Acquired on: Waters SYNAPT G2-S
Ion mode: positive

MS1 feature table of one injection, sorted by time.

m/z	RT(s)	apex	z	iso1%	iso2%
334.207	474	5.7e2	-	-	-
259.166	478	3.5e3	-	-	-
174.128	478	3.3e3	-	-	-
279.095	478	2.0e3	-	-	-
279.231	478	1.8e3	-	-	-
213.146	478	6.8e2	-	-	-
125.986	478	4.6e2	-	-	-
734.458	478	4.4e2	-	-	-
439.355	482	5.7e3	-	-	-
115.964	482	4.1e3	-	-	-
337.234	482	3.9e3	-	-	-
117.960	482	1.9e3	-	-	-
186.186	482	1.6e3	-	-	-
745.451	482	1.3e3	-	-	-
369.167	482	1.2e3	-	-	-
729.943	482	9.7e2	-	-	-
109.970	482	4.2e2	-	-	-
261.182	487	4.4e3	-	-	-
332.331	487	2.7e3	-	-	-
205.195	487	2.0e3	-	-	-
311.161	487	4.5e2	-	-	-
241.884	487	4.3e2	-	-	-
277.216	490	4.4e3	-	-	-
436.343	490	2.9e3	1	37	-
449.264	490	2.7e3	-	-	-
224.164	490	2.5e3	-	-	-
507.267	490	2.5e3	-	-	-
367.244	490	1.7e3	-	-	-
742.949	490	1.6e3	-	-	-
140.995	490	1.0e3	-	-	-
333.207	490	8.3e2	-	-	-
249.182	495	2.1e3	-	-	-
334.233	495	2.1e3	-	-	-
387.176	495	1.7e3	-	-	-
743.467	495	1.6e3	-	-	-
329.173	495	1.5e3	-	-	-
735.950	495	1.1e3	1	59	-
321.241	495	7.3e2	-	-	-
769.905	495	6.9e2	-	-	-
100.957	499	6.4e3	-	-	-
141.984	499	4.4e3	-	-	-
329.208	499	3.0e3	-	-	-
204.086	499	1.9e3	-	-	-
315.193	499	8.3e2	-	-	-
112.967	499	7.9e2	-	-	-
457.229	499	7.3e2	-	-	-
570.348	503	2.4e3	-	-	-
245.226	503	2.2e3	-	-	-
728.952	503	1.5e3	2	98	-
215.890	503	1.1e3	-	-	-
137.965	503	7.8e2	-	-	-
186.077	503	7.1e2	-	-	-
245.880	503	6.3e2	-	-	-
138.980	503	6.0e2	-	-	-
235.169	507	4.7e3	-	-	-
204.138	507	4.0e3	-	-	-
263.198	507	3.0e3	-	-	-
279.231	507	3.0e3	-	-	-
815.373	507	1.5e3	-	-	-
290.085	507	1.1e3	-	-	-
134.068	507	4.3e2	-	-	-
413.266	511	6.4e3	1	31	-
331.189	511	2.8e3	-	-	-
341.208	511	2.4e3	-	-	-
301.215	511	1.9e3	-	-	-
102.955	511	1.1e3	-	-	-
317.122	511	6.5e2	-	-	-
245.098	511	6.1e2	-	-	-
175.149	511	5.5e2	-	-	-
758.403	511	5.1e2	-	-	-
161.133	511	4.7e2	-	-	-
734.451	511	4.5e2	2	72	-
317.208	516	6.6e3	-	-	-
277.215	516	5.3e3	1	25	-
335.218	516	2.7e3	-	-	-
815.381	516	2.6e3	1	46	-
163.076	516	1.5e3	-	-	-
105.034	516	1.0e3	-	-	-
265.142	516	9.0e2	-	-	-
719.937	516	8.1e2	2	82	-
143.959	516	8.0e2	-	-	-
473.157	516	7.2e2	-	-	-
308.096	516	6.9e2	-	-	-
761.920	516	5.8e2	2	69	-
770.403	516	5.5e2	-	-	-
215.089	516	5.3e2	-	-	-
177.127	516	4.6e2	-	-	-
732.952	516	4.3e2	-	-	-
313.273	519	6.9e3	-	-	-
439.220	519	6.3e3	1	25	-
313.234	519	5.4e3	-	-	-
263.236	519	3.9e3	1	20	-
240.099	519	3.4e3	-	-	-
219.174	519	3.2e3	-	-	-
327.192	519	1.3e3	-	-	-
433.232	519	1.2e3	-	-	-
218.155	519	1.1e3	-	-	-
455.195	519	1.1e3	-	-	-
155.011	519	9.2e2	-	-	-
182.962	519	7.2e2	-	-	-
317.116	524	5.1e3	-	-	-
508.382	524	2.9e3	-	-	-
742.959	524	2.1e3	2	83	-
461.202	524	1.9e3	-	-	-
417.237	524	1.8e3	-	-	-
126.960	524	1.7e3	-	-	-
339.288	524	1.5e3	-	-	-
165.991	524	1.3e3	-	-	-
477.175	524	1.0e3	-	-	-
143.981	524	9.0e2	-	-	-
742.451	524	8.8e2	-	-	-
599.499	524	8.5e2	-	-	-
813.550	524	6.2e2	-	-	-
124.965	528	3.8e3	-	-	-
345.205	528	2.3e3	-	-	-
728.942	528	2.1e3	2	108	-
243.884	528	1.4e3	-	-	-
743.958	528	1.1e3	-	-	-
156.042	528	1.0e3	-	-	-
100.510	528	1.0e3	-	-	-
299.199	528	8.8e2	-	-	-
349.235	528	7.9e2	-	-	-
675.334	528	7.4e2	-	-	-
137.108	528	3.0e2	-	-	-
836.538	533	1.4e3	1	68	-
627.532	533	1.3e3	1	47	-
756.902	533	8.4e2	2	109	-
771.411	533	7.4e2	2	124	-
133.975	533	5.4e2	-	-	-
559.316	533	5.2e2	-	-	-
101.958	533	4.8e2	-	-	-
228.232	536	5.3e3	-	-	-
313.213	536	3.6e3	-	-	-
311.218	536	2.4e3	-	-	-
291.229	536	1.8e3	-	-	-
205.195	536	1.5e3	-	-	-
290.088	536	1.0e3	-	-	-
770.928	536	9.1e2	-	-	-
140.994	536	7.9e2	-	-	-
736.456	536	7.0e2	-	-	-
629.546	536	5.8e2	-	-	-
295.187	536	5.6e2	-	-	-
526.313	536	4.9e2	-	-	-
345.242	536	4.1e2	-	-	-
174.086	536	4.0e2	-	-	-
127.039	536	3.8e2	-	-	-
375.250	540	6.0e3	-	-	-
282.278	540	4.3e3	-	-	-
419.275	540	4.2e3	-	-	-
463.301	540	3.8e3	-	-	-
323.197	540	2.8e3	-	-	-
321.239	540	1.8e3	-	-	-
363.249	540	1.6e3	-	-	-
508.330	540	1.2e3	-	-	-
455.345	540	1.2e3	-	-	-
813.542	540	7.5e2	-	-	-
834.522	540	5.8e2	-	-	-
769.912	540	5.7e2	-	-	-
142.985	540	5.4e2	-	-	-
204.137	540	4.7e2	-	-	-
788.537	540	3.7e2	-	-	-
663.463	545	1.1e3	-	-	-
719.941	545	7.4e2	-	-	-
305.245	548	1.5e3	-	-	-
123.056	548	8.7e2	-	-	-
341.304	548	6.5e2	-	-	-
307.187	548	6.5e2	-	-	-
603.529	548	5.8e2	-	-	-
651.531	548	5.2e2	-	-	-
601.514	548	4.1e2	-	-	-
561.394	553	5.7e3	-	-	-
385.291	553	5.0e3	-	-	-
429.317	553	3.8e3	-	-	-
622.466	553	2.2e3	-	-	-
812.538	553	2.0e3	-	-	-
497.392	553	1.6e3	-	-	-
605.548	553	7.5e2	-	-	-
110.009	553	5.7e2	-	-	-
421.271	553	5.6e2	-	-	-
563.353	553	4.8e2	-	-	-
677.478	557	2.2e3	-	-	-
407.276	557	1.7e3	-	-	-
790.556	557	1.3e3	-	-	-
445.167	562	6.5e3	-	-	-
133.064	562	3.0e3	-	-	-
351.252	562	2.1e3	-	-	-
259.168	562	1.6e3	-	-	-
665.517	562	1.5e3	1	40	-
393.237	562	5.0e2	-	-	-
327.228	565	6.0e3	-	-	-
427.244	565	3.2e3	-	-	-
371.254	565	3.1e3	-	-	-
792.584	565	1.6e3	-	-	-
383.275	565	1.6e3	-	-	-
104.071	565	1.3e3	-	-	-
138.055	565	1.0e3	-	-	-
395.241	565	1.0e3	-	-	-
239.089	565	1.0e3	-	-	-
251.161	565	8.2e2	-	-	-
663.445	565	8.1e2	-	-	-
180.100	565	5.4e2	-	-	-
774.534	565	3.7e2	-	-	-
376.317	569	6.7e3	-	-	-
144.102	569	5.3e3	1	15	-
550.627	569	4.1e3	-	-	-
166.084	569	2.6e3	-	-	-
350.253	569	1.8e3	-	-	-
427.300	569	1.6e3	-	-	-
337.104	569	1.6e3	-	-	-
792.591	569	1.5e3	-	-	-
136.062	569	7.6e2	-	-	-
169.986	569	7.1e2	-	-	-
461.258	569	5.8e2	-	-	-
195.124	569	5.8e2	-	-	-
793.495	569	5.6e2	-	-	-
398.240	569	5.4e2	-	-	-
251.125	569	5.0e2	-	-	-
365.104	574	3.2e3	-	-	-
132.078	574	1.7e3	-	-	-
145.103	574	1.6e3	-	-	-
705.502	574	1.4e3	-	-	-
441.317	574	1.2e3	-	-	-
282.221	574	9.5e2	-	-	-
814.555	574	8.4e2	-	-	-
177.102	574	7.7e2	-	-	-
381.259	574	7.1e2	-	-	-
457.290	574	7.0e2	-	-	-
130.087	574	6.9e2	-	-	-
134.070	574	6.5e2	-	-	-
285.203	574	6.3e2	-	-	-
171.120	574	5.6e2	-	-	-
133.077	574	5.3e2	-	-	-
347.129	574	4.6e2	-	-	-
274.168	574	4.3e2	-	-	-
378.275	577	3.2e3	-	-	-
451.302	577	1.8e3	-	-	-
118.066	577	1.5e3	-	-	-
381.077	577	1.3e3	-	-	-
509.339	577	8.8e2	-	-	-
162.112	577	8.8e2	-	-	-
178.122	577	8.3e2	-	-	-
114.067	577	8.2e2	-	-	-
465.169	577	6.4e2	-	-	-
153.066	577	5.4e2	-	-	-
291.156	577	4.6e2	-	-	-
457.348	582	4.9e3	-	-	-
261.130	582	1.5e3	-	-	-
517.349	582	1.5e3	-	-	-
158.118	582	1.4e3	-	-	-
143.082	582	1.1e3	-	-	-
136.022	582	1.1e3	-	-	-
215.089	582	9.3e2	-	-	-
267.133	582	9.1e2	-	-	-
565.318	582	8.5e2	-	-	-
271.189	582	7.7e2	-	-	-
843.501	582	7.6e2	-	-	-
132.103	582	5.7e2	-	-	-
173.079	586	4.5e3	-	-	-
547.337	586	3.7e3	-	-	-
236.167	586	3.6e3	-	-	-
465.317	586	3.4e3	-	-	-
531.363	586	2.5e3	-	-	-
257.136	586	1.6e3	-	-	-
182.058	586	1.1e3	-	-	-
479.331	586	1.1e3	-	-	-
308.206	586	9.1e2	-	-	-
245.136	586	8.7e2	-	-	-
218.989	586	7.2e2	-	-	-
289.153	586	6.8e2	-	-	-
185.960	586	6.5e2	-	-	-
190.097	586	5.3e2	-	-	-
103.076	586	4.6e2	-	-	-
171.149	591	3.3e3	-	-	-
579.329	591	1.8e3	-	-	-
289.124	591	1.6e3	-	-	-
326.377	591	1.4e3	-	-	-
176.118	591	1.3e3	-	-	-
577.369	591	1.2e3	-	-	-
332.330	591	8.5e2	-	-	-
549.193	591	5.5e2	-	-	-
216.139	591	5.4e2	-	-	-
262.112	591	4.2e2	-	-	-
339.286	594	3.4e3	-	-	-
284.294	594	1.6e3	-	-	-
385.233	594	1.6e3	-	-	-
200.863	594	1.2e3	-	-	-
619.358	594	9.9e2	-	-	-
232.811	594	9.7e2	-	-	-
495.308	594	9.5e2	-	-	-
184.889	594	9.3e2	-	-	-
203.015	594	7.7e2	-	-	-
114.092	594	7.3e2	-	-	-
230.248	594	6.8e2	-	-	-
234.962	594	6.1e2	-	-	-
151.097	594	5.8e2	-	-	-
537.351	598	3.0e3	-	-	-
216.836	598	1.3e3	-	-	-
593.362	598	9.6e2	-	-	-
509.320	598	7.5e2	-	-	-
277.106	598	7.1e2	-	-	-
130.065	598	6.9e2	-	-	-
262.180	598	6.6e2	-	-	-
373.218	598	5.6e2	-	-	-
318.124	598	5.0e2	-	-	-
247.167	598	4.8e2	-	-	-
352.102	598	4.6e2	-	-	-
207.111	598	3.9e2	-	-	-
137.071	603	1.6e3	-	-	-
236.998	603	9.4e2	-	-	-
303.104	603	6.7e2	-	-	-
377.212	603	5.9e2	-	-	-
316.760	603	5.2e2	-	-	-
302.077	603	3.9e2	-	-	-
591.377	603	3.9e2	-	-	-
185.115	606	2.4e3	-	-	-
220.111	606	8.5e2	-	-	-
333.151	606	7.5e2	-	-	-
174.103	606	4.7e2	-	-	-
413.265	611	6.1e3	1	30	-
429.238	611	3.8e3	1	20	-
201.073	611	1.3e3	-	-	-
213.146	611	1.1e3	-	-	-
301.161	611	1.0e3	-	-	-
218.108	611	8.6e2	-	-	-
179.118	611	5.0e2	-	-	-
359.202	611	4.1e2	-	-	-
621.369	611	4.0e2	-	-	-
445.167	611	3.9e2	-	-	-
611.184	611	2.9e2	-	-	-
215.125	614	3.1e3	-	-	-
174.128	614	2.0e3	-	-	-
301.075	614	1.8e3	-	-	-
128.107	614	5.5e2	-	-	-
184.890	614	5.4e2	-	-	-
172.153	614	4.2e2	-	-	-
199.093	614	4.2e2	-	-	-
156.080	614	4.2e2	-	-	-
121.040	614	3.9e2	-	-	-
637.242	614	3.5e2	-	-	-
153.102	619	6.4e2	-	-	-
150.091	619	5.2e2	-	-	-
194.129	619	5.0e2	-	-	-
148.111	619	4.6e2	-	-	-
132.102	619	4.4e2	-	-	-
510.342	623	3.0e3	-	-	-
273.167	623	2.8e3	-	-	-
273.094	623	2.1e3	-	-	-
457.269	626	6.5e3	1	26	-
122.071	626	4.0e2	-	-	-
202.134	626	3.9e2	-	-	-
283.225	626	3.8e2	-	-	-
121.076	626	3.7e2	-	-	-
185.960	626	3.6e2	-	-	-
333.147	626	3.5e2	-	-	-
705.490	631	6.1e3	-	-	-
174.090	631	5.2e2	-	-	-
199.127	631	2.6e2	-	-	-
217.104	635	6.5e3	1	11	-
677.435	635	5.5e3	-	-	-
262.113	635	5.1e2	-	-	-
285.130	635	4.8e2	-	-	-
207.097	635	4.2e2	-	-	-
178.159	635	4.1e2	-	-	-
166.134	635	3.9e2	-	-	-
269.137	635	3.6e2	-	-	-
141.103	635	3.6e2	-	-	-
536.163	635	3.3e2	-	-	-
104.107	635	3.2e2	-	-	-
224.029	635	3.2e2	-	-	-
187.126	639	1.1e3	-	-	-
216.133	639	7.9e2	-	-	-
232.896	639	5.4e2	-	-	-
148.113	639	5.3e2	-	-	-
218.158	639	4.2e2	-	-	-
329.194	639	3.3e2	-	-	-
138.128	639	2.5e2	-	-	-
317.120	643	2.8e3	-	-	-
814.572	643	2.0e3	-	-	-
245.099	643	1.3e3	-	-	-
378.898	643	7.9e2	-	-	-
162.113	643	6.4e2	-	-	-
252.972	643	5.6e2	-	-	-
248.870	643	3.7e2	-	-	-
176.121	643	3.6e2	-	-	-
653.470	643	3.6e2	-	-	-
124.923	643	3.2e2	-	-	-
104.960	643	2.9e2	-	-	-
764.556	648	5.1e3	-	-	-
786.538	648	3.2e3	-	-	-
485.302	648	1.3e3	-	-	-
332.331	648	7.4e2	-	-	-
766.564	648	5.4e2	-	-	-
192.138	648	4.8e2	-	-	-
326.886	648	4.0e2	-	-	-
190.137	648	3.8e2	-	-	-
362.924	648	3.8e2	-	-	-
681.272	648	3.7e2	-	-	-
152.062	648	3.7e2	-	-	-
312.910	648	3.6e2	-	-	-
816.586	651	3.4e3	-	-	-
